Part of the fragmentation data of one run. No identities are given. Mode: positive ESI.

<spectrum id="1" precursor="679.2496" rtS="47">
<peak_mz>323.003 335.011 337.101 338.109 365.035 365.134 366.049 366.140</peak_mz>
<I>32 37 475 165 36 999 30 191</I>
</spectrum>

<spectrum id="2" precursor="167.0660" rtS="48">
<peak_mz>84.959 87.036 122.062 125.058 125.979 145.014 151.110 163.995</peak_mz>
<I>999 312 118 190 200 256 169 225</I>
</spectrum>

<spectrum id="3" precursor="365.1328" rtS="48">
<peak_mz>169.121 188.031 219.044 223.052 233.037 233.074 234.076 237.024 243.089 291.124 297.169 308.955 320.966 339.215 346.996 363.141 365.130</peak_mz>
<I>20 28 23 18 38 108 13 14 14 14 19 13 7 17 9 15 999</I>
</spectrum>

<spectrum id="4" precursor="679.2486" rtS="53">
<peak_mz>337.104 338.109 339.117 365.136 366.136 367.060 367.094 367.147 391.057</peak_mz>
<I>622 204 86 999 297 31 49 35 37</I>
</spectrum>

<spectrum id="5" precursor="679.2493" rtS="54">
<peak_mz>151.063 239.038 337.104 338.106 339.090 363.183 365.011 365.079 365.135 366.135 543.190 674.891</peak_mz>
<I>38 33 579 132 59 39 73 189 999 305 34 48</I>
</spectrum>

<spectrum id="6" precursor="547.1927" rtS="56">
<peak_mz>107.040 160.994 187.002 214.101 233.067 233.083 263.012 294.099 327.082 335.923 336.921 337.103 337.716 338.080 338.107 355.126 365.140 435.092 482.244</peak_mz>
<I>47 35 31 31 76 71 34 57 50 34 32 999 31 105 244 37 32 45 32</I>
</spectrum>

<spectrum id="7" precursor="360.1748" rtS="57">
<peak_mz>105.033 157.087 163.040 163.071 163.177 164.076 199.084 270.987 327.007 343.142</peak_mz>
<I>102 115 213 999 44 194 76 91 76 111</I>
</spectrum>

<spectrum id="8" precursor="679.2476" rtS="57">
<peak_mz>163.077 306.021 337.097 338.107 339.103 364.965 365.036 365.073 365.134 366.014 366.044 366.141 367.137 413.122 417.025</peak_mz>
<I>50 39 349 159 40 50 82 199 999 35 38 206 58 38 46</I>
</spectrum>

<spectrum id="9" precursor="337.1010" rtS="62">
<peak_mz>197.079 198.227 232.993 335.195 335.288 337.099</peak_mz>
<I>24 20 8 38 28 999</I>
</spectrum>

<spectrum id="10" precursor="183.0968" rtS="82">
<peak_mz>165.090 167.049 183.097</peak_mz>
<I>54 36 999</I>
</spectrum>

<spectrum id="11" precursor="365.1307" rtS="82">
<peak_mz>183.043 183.072 195.017 195.092 207.061 215.115 224.095 245.061 284.732 294.967 349.104</peak_mz>
<I>677 887 290 806 870 838 854 419 258 725 999</I>
</spectrum>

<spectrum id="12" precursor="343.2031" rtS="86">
<peak_mz>163.041 163.068 164.081 165.069 181.083 183.094 184.094 331.114 341.309</peak_mz>
<I>92 534 151 105 107 999 41 77 67</I>
</spectrum>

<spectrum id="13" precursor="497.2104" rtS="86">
<peak_mz>175.028 183.092 254.080 261.083 319.197 336.966 336.990 337.024 337.105 338.094 341.292 365.126</peak_mz>
<I>169 83 75 55 73 99 65 69 999 531 32 127</I>
</spectrum>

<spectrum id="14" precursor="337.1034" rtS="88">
<peak_mz>99.080 133.071 287.108 333.846 337.100</peak_mz>
<I>42 47 40 20 999</I>
</spectrum>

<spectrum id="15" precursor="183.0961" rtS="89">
<peak_mz>159.973 183.099</peak_mz>
<I>82 999</I>
</spectrum>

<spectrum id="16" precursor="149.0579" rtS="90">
<peak_mz>148.995 149.018 149.037 149.058</peak_mz>
<I>148 151 419 999</I>
</spectrum>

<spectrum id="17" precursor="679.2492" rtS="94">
<peak_mz>265.034 337.012 337.103 338.096 365.062 365.132 366.132</peak_mz>
<I>32 54 457 144 143 999 267</I>
</spectrum>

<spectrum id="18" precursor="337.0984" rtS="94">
<peak_mz>181.054 181.094 337.100</peak_mz>
<I>51 79 999</I>
</spectrum>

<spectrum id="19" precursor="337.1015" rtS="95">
<peak_mz>181.081 225.055 313.068 331.219 335.065 337.098</peak_mz>
<I>54 25 37 20 27 999</I>
</spectrum>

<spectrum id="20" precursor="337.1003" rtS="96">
<peak_mz>109.075 181.080 331.195 337.100</peak_mz>
<I>9 29 44 999</I>
</spectrum>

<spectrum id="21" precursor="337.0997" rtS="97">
<peak_mz>314.203 337.098</peak_mz>
<I>101 999</I>
</spectrum>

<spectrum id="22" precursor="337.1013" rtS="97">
<peak_mz>243.054 337.103</peak_mz>
<I>40 999</I>
</spectrum>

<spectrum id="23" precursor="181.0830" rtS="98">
<peak_mz>180.136 181.080 181.455</peak_mz>
<I>152 999 38</I>
</spectrum>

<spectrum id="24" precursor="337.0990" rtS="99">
<peak_mz>181.079 337.099</peak_mz>
<I>106 999</I>
</spectrum>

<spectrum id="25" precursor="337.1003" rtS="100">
<peak_mz>181.064 181.084 202.986 337.100</peak_mz>
<I>32 17 43 999</I>
</spectrum>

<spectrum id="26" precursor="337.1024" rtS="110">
<peak_mz>335.099 335.325 337.103</peak_mz>
<I>50 93 999</I>
</spectrum>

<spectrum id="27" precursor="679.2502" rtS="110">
<peak_mz>244.098 275.088 337.096 338.107 361.685 365.000 365.129 366.104 366.136 367.148 505.178 506.235</peak_mz>
<I>33 48 540 128 31 33 999 37 120 49 44 74</I>
</spectrum>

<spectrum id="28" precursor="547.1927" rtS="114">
<peak_mz>219.094 232.995 233.081 323.112 335.174 337.028 337.070 337.104 338.111 339.107 389.129 486.140</peak_mz>
<I>120 112 355 136 97 274 350 999 143 133 94 188</I>
</spectrum>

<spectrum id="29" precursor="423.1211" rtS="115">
<peak_mz>91.052 123.031 139.032 149.057 163.036 165.053 166.063 180.993 189.042 207.058 223.043 223.090 225.075 225.109 261.107 290.999 291.025 291.085 291.996 292.089 293.062 421.150</peak_mz>
<I>119 101 172 97 115 269 140 97 113 127 85 192 107 204 83 186 95 999 81 144 81 79</I>
</spectrum>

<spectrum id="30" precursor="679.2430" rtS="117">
<peak_mz>247.004 291.075 295.001 303.099 337.002 337.099 338.103 339.083 364.984 365.082 365.135 365.795 366.096 366.141 367.112 367.154 421.038 459.175 467.176 646.165</peak_mz>
<I>31 35 32 49 34 356 65 69 66 157 999 33 63 194 30 92 58 43 48 32</I>
</spectrum>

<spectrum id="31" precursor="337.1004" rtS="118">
<peak_mz>183.099 335.120 337.098</peak_mz>
<I>69 67 999</I>
</spectrum>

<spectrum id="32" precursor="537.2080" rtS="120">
<peak_mz>217.086 223.099 267.065 325.192 337.029 337.100 337.166 338.010 338.105 339.115 365.104 365.146 369.182</peak_mz>
<I>76 91 49 53 98 999 32 38 274 107 53 89 42</I>
</spectrum>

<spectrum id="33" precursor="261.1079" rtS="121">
<peak_mz>225.146 261.108</peak_mz>
<I>82 999</I>
</spectrum>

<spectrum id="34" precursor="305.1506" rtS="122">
<peak_mz>267.075 289.853 290.282</peak_mz>
<I>999 275 811</I>
</spectrum>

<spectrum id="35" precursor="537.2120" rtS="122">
<peak_mz>165.115 223.103 225.116 246.115 266.270 303.089 304.077 305.094 322.247 325.041 325.210 337.105 337.963 338.069 339.141 351.112 365.112 435.055 435.113 435.142</peak_mz>
<I>171 166 132 173 104 223 142 96 31 173 132 999 155 194 142 88 62 228 78 150</I>
</spectrum>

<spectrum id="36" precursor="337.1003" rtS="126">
<peak_mz>178.231 259.890 302.055 334.952 335.212 337.099</peak_mz>
<I>6 27 22 20 12 999</I>
</spectrum>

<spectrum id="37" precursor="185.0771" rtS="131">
<peak_mz>132.957 139.064 151.059 153.051 167.100 170.061 185.077</peak_mz>
<I>183 205 153 336 157 186 999</I>
</spectrum>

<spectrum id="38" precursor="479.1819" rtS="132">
<peak_mz>133.046 181.088 185.081 194.043 209.088 210.081 227.050 227.085 234.067 251.126 253.114 261.011 261.105 263.068 281.108 281.137 282.101 295.130 299.109 311.110 329.093 347.132</peak_mz>
<I>422 273 999 453 330 286 577 282 255 387 269 352 299 365 537 255 299 330 801 299 312 264</I>
</spectrum>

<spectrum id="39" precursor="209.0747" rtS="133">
<peak_mz>147.083 149.053 193.060 194.054 209.078</peak_mz>
<I>89 131 18 51 999</I>
</spectrum>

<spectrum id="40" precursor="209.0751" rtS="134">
<peak_mz>105.028 149.051 179.033 193.066 193.117 194.049 199.050 209.076</peak_mz>
<I>98 140 80 89 89 68 69 999</I>
</spectrum>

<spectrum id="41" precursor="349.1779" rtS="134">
<peak_mz>132.101 153.046 185.033 185.077 186.057 186.080 205.118 227.117 227.193 276.021 302.923 306.836 313.183 328.174 347.025 349.181</peak_mz>
<I>57 50 42 348 64 53 36 43 57 60 48 11 54 38 34 999</I>
</spectrum>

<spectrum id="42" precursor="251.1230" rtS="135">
<peak_mz>151.121 180.075 191.070 231.043 233.066 251.120</peak_mz>
<I>64 77 59 77 106 999</I>
</spectrum>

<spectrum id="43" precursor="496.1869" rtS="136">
<peak_mz>115.014 132.980 133.024 170.058 185.077 186.083 209.088 227.089 237.031 237.074 237.096 248.038 259.083 263.087 280.026 281.105 282.092 300.094 337.104 340.097 347.130 362.967</peak_mz>
<I>83 88 180 179 999 414 286 238 84 120 96 98 136 121 89 275 158 101 301 115 145 81</I>
</spectrum>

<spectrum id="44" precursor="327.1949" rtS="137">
<peak_mz>133.073 149.062 177.100 199.012 220.068 221.142 267.073 269.178 279.061 293.134 309.214 310.137 313.107 325.167 325.202 327.196</peak_mz>
<I>176 139 116 118 60 121 155 134 118 82 82 95 116 131 271 999</I>
</spectrum>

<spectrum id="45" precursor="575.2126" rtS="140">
<peak_mz>163.081 173.021 225.079 233.034 233.090 234.081 261.103 262.096 283.143 296.136 313.081 320.119 323.153 337.100 338.108 350.122 357.207 365.134 366.135 367.142 375.149 377.074</peak_mz>
<I>179 111 113 72 228 90 439 108 120 154 97 154 84 981 215 59 61 999 240 72 84 111</I>
</spectrum>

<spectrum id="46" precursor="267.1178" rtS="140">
<peak_mz>97.100 171.088 215.116 222.218 231.128 247.238</peak_mz>
<I>999 434 686 565 595 454</I>
</spectrum>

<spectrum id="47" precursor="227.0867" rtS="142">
<peak_mz>153.101 155.063 155.806 156.069 181.042 192.101 209.067 209.143 209.180 211.074 211.135 217.075 227.084</peak_mz>
<I>306 172 70 113 587 200 338 172 109 49 183 106 999</I>
</spectrum>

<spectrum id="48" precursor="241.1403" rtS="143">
<peak_mz>121.089 125.028 126.053 163.049 163.111 165.085 205.127 207.125 225.153</peak_mz>
<I>382 584 977 483 460 550 595 999 460</I>
</spectrum>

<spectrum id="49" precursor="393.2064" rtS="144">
<peak_mz>157.081 167.069 187.100 192.098 209.062 209.079 210.075 232.052 233.071 245.024 333.155 358.962 378.265 391.164 393.203</peak_mz>
<I>48 42 49 30 76 110 48 28 37 35 30 19 25 23 999</I>
</spectrum>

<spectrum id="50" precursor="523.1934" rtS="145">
<peak_mz>209.079 243.059 244.048 255.092 268.123 277.089 283.107 283.153 284.118 305.051 307.148 331.072 335.187 337.029 337.104 338.112 389.137 393.205 411.125 435.099 453.959 485.182</peak_mz>
<I>67 74 57 45 81 72 73 44 62 49 48 53 81 126 999 236 47 52 66 55 54 72</I>
</spectrum>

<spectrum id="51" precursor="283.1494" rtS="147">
<peak_mz>111.056 111.079 137.127 149.132 150.058 154.135 171.140 199.170 225.114 229.120 240.096 247.006 247.222 247.245 264.125 265.129 265.236 266.153 267.111 281.117 281.152 283.149</peak_mz>
<I>59 34 65 58 66 86 52 61 69 62 42 37 75 117 35 104 56 77 83 107 118 999</I>
</spectrum>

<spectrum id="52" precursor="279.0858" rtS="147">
<peak_mz>92.052 108.045 109.041 110.062 124.090 154.116 155.999 163.063 174.018 196.129 204.017 204.039 213.106 219.037 225.154 233.123 243.092 261.141 275.164 277.157 279.087</peak_mz>
<I>193 64 54 141 130 66 180 25 77 61 261 322 129 57 77 79 84 95 77 77 999</I>
</spectrum>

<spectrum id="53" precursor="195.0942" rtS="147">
<peak_mz>105.038 135.042 139.179 155.042 178.984 195.098</peak_mz>
<I>140 230 54 194 127 999</I>
</spectrum>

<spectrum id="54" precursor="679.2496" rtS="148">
<peak_mz>249.111 337.101 338.104 365.135 366.054 366.127 367.139 677.225</peak_mz>
<I>35 465 99 999 32 240 39 35</I>
</spectrum>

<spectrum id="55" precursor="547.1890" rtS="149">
<peak_mz>187.094 197.046 220.059 229.105 233.067 235.085 251.153 252.074 266.115 283.121 283.147 289.031 310.074 315.097 325.090 337.102 338.104 339.055 348.157 363.159 371.081 498.166</peak_mz>
<I>39 35 57 36 63 67 32 40 44 32 78 35 42 43 42 999 101 42 45 40 63 59</I>
</spectrum>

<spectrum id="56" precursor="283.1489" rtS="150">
<peak_mz>107.090 109.091 139.016 160.964 164.070 169.148 172.074 180.106 183.088 206.195 209.141 210.095 237.153 241.216 246.863 248.934 265.133 265.242 275.154 281.097 281.136 283.146</peak_mz>
<I>62 52 74 55 48 59 57 70 47 62 20 55 60 39 30 49 318 88 57 28 87 999</I>
</spectrum>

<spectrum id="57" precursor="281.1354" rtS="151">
<peak_mz>115.077 157.128 176.066 176.946 181.031 219.089 247.242 251.078 265.090 265.121 265.146 265.254 279.075 279.122 281.134</peak_mz>
<I>75 68 68 59 55 53 98 53 85 95 180 39 57 95 999</I>
</spectrum>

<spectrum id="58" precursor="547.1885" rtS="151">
<peak_mz>149.046 159.977 163.082 165.084 184.149 193.093 224.148 229.062 233.078 302.113 315.079 316.127 321.143 331.987 337.044 337.102 338.093 338.134 339.085 347.078 357.187 387.107</peak_mz>
<I>61 52 45 48 55 64 45 56 278 70 45 62 42 51 72 999 107 57 78 43 43 56</I>
</spectrum>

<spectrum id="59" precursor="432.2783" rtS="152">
<peak_mz>133.063 133.086 199.061 225.102 228.144 233.066 242.122 243.034 265.160 290.151 301.121 303.061 323.015 327.210 329.162 395.102 397.146 415.243 416.220 416.259 417.206 432.274</peak_mz>
<I>228 121 136 144 136 121 159 156 133 217 121 176 150 188 115 124 144 999 257 424 121 843</I>
</spectrum>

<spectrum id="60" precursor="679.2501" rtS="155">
<peak_mz>150.066 179.059 335.162 337.042 337.104 338.101 339.112 339.149 347.230 351.152 365.053 365.136 366.141 367.145 369.194 461.097</peak_mz>
<I>35 33 34 36 738 67 32 53 37 36 40 999 241 45 34 31</I>
</spectrum>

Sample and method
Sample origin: Homo sapiens
Instrument: maXis
Clinical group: deceased
Treatment: decomposition of donor body outdoors
Extract: 80% methanol
Material: skin swab
Method: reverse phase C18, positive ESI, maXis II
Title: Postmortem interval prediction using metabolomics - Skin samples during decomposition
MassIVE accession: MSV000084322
